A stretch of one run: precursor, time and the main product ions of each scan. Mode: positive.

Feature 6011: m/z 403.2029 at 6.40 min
70.0655 (999), 112.0889 (136), 113.0791 (136), 114.0616 (136), 116.0726 (136), 158.0644 (136), 171.1191 (341), 175.1261 (273), 176.1244 (136), 196.0869 (136), 199.1174 (136), 255.1395 (136), 272.1003 (136), 273.1399 (136), 274.2047 (136), 306.1426 (136), 325.1642 (136), 344.1695 (136)

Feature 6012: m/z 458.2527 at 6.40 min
70.0666 (64), 74.0617 (42), 116.0726 (85), 156.0723 (21), 157.0905 (21), 158.0979 (42), 172.1188 (42), 197.1077 (106), 255.1507 (42), 301.1566 (42), 312.1794 (42), 315.1936 (64), 343.1898 (195), 360.1639 (85), 361.2021 (85), 403.2321 (42), 440.1283 (42), 458.2549 (999)

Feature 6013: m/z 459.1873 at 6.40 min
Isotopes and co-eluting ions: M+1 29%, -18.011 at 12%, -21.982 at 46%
70.0725 (27), 123.0546 (97), 226.0724 (67), 238.0886 (27), 239.0763 (40), 243.1067 (67), 255.1552 (27), 256.1506 (40), 277.1471 (27), 295.1072 (27), 296.9062 (27), 312.1297 (27), 339.1404 (117), 340.1324 (27), 358.1264 (54), 397.1762 (103), 441.1756 (162), 459.1850 (999)

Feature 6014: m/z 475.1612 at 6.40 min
58.0693 (37), 70.0666 (37), 71.8864 (37), 72.0843 (37), 85.0808 (37), 139.0338 (37), 148.8540 (37), 157.1381 (37), 200.9720 (37), 207.9893 (37), 210.8468 (37), 218.2198 (37), 220.9709 (37), 327.1413 (299), 328.1360 (999), 346.1460 (149), 459.1730 (149), 475.1591 (676)

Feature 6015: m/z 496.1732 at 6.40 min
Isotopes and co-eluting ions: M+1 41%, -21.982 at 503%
108.1281 (70), 147.0625 (70), 156.9409 (70), 159.0182 (70), 171.8663 (70), 186.0369 (70), 188.8422 (70), 211.1244 (70), 213.8798 (70), 219.0427 (70), 327.1260 (209), 328.1360 (209), 349.1069 (139), 367.1237 (279), 475.1745 (209), 475.3123 (139), 488.2463 (139), 496.1689 (999)

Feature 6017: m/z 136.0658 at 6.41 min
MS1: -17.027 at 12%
40.0198 (28), 42.0361 (28), 46.0311 (32), 55.0167 (32), 65.0406 (65), 67.0312 (65), 70.0315 (32), 71.9831 (32), 76.0304 (32), 77.0398 (32), 90.0462 (32), 91.0558 (32), 92.0240 (129), 94.0423 (162), 107.0321 (32), 109.0538 (65), 119.0394 (999), 136.0672 (312)

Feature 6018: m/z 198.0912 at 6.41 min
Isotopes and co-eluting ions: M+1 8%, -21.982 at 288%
55.0542 (77), 62.9764 (77), 65.0373 (77), 96.9925 (77), 98.9749 (999), 106.0514 (77), 110.0791 (77), 110.9952 (77), 114.1308 (77), 115.0650 (77), 116.1576 (77), 119.0410 (77), 123.0081 (154), 134.0632 (154), 136.0328 (77), 138.0547 (77), 153.0673 (154), 166.1663 (77)

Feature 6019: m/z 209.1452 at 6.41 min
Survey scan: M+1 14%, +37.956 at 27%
41.0415 (101), 43.0176 (50), 44.0506 (340), 55.0219 (101), 57.0575 (101), 60.0839 (252), 67.0553 (101), 69.0716 (292), 70.0291 (151), 84.0805 (803), 85.0770 (101), 86.0976 (999), 87.0994 (101), 88.0410 (202), 98.9763 (101), 114.0542 (151), 130.0869 (316), 139.0953 (101)

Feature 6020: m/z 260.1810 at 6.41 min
46.0674 (118), 70.0656 (999), 71.0596 (236), 84.0496 (177), 86.1002 (236), 88.0912 (177), 98.0654 (118), 98.9777 (546), 104.1095 (730), 105.1157 (177), 106.1151 (236), 109.0376 (118), 114.0677 (177), 115.0937 (118), 116.0788 (177), 125.0034 (118), 144.0734 (177), 173.0977 (177)

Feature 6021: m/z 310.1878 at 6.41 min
60.9915 (78), 70.0667 (328), 76.0231 (443), 78.0186 (999), 84.0457 (524), 98.0640 (54), 116.0213 (67), 118.0159 (335), 130.0532 (277), 142.0361 (62), 144.0329 (110), 146.0096 (248), 162.0275 (99), 163.0291 (59), 164.0211 (518), 181.0508 (154), 213.1286 (140), 235.0627 (67)

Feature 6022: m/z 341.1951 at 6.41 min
60.9981 (97), 70.0644 (999), 76.0292 (290), 77.0336 (97), 78.0211 (520), 84.0457 (387), 116.0712 (193), 118.0281 (193), 120.0675 (97), 126.0600 (193), 130.0516 (290), 147.0849 (193), 164.0247 (290), 183.0798 (193), 213.1286 (193), 227.1135 (193), 244.1358 (656), 310.2163 (193)

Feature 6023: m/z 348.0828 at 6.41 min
40.9614 (126), 69.0330 (33), 70.0656 (33), 85.0303 (50), 97.0313 (50), 98.9875 (110), 119.0364 (33), 130.1125 (33), 136.0656 (999), 164.9999 (33), 218.0126 (50), 219.1575 (33), 235.1489 (33), 330.0817 (33)

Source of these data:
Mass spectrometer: ABI Sciex 6600 TripleTOF
Run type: pooled QC
This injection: sample source: MCF-7 cell; chromatography: Reversed phase; ACQUITY UPLC BEH Amide (100 x 2.1mm,1.7um); treatment: quality control; material: Breast cancer cells
Title: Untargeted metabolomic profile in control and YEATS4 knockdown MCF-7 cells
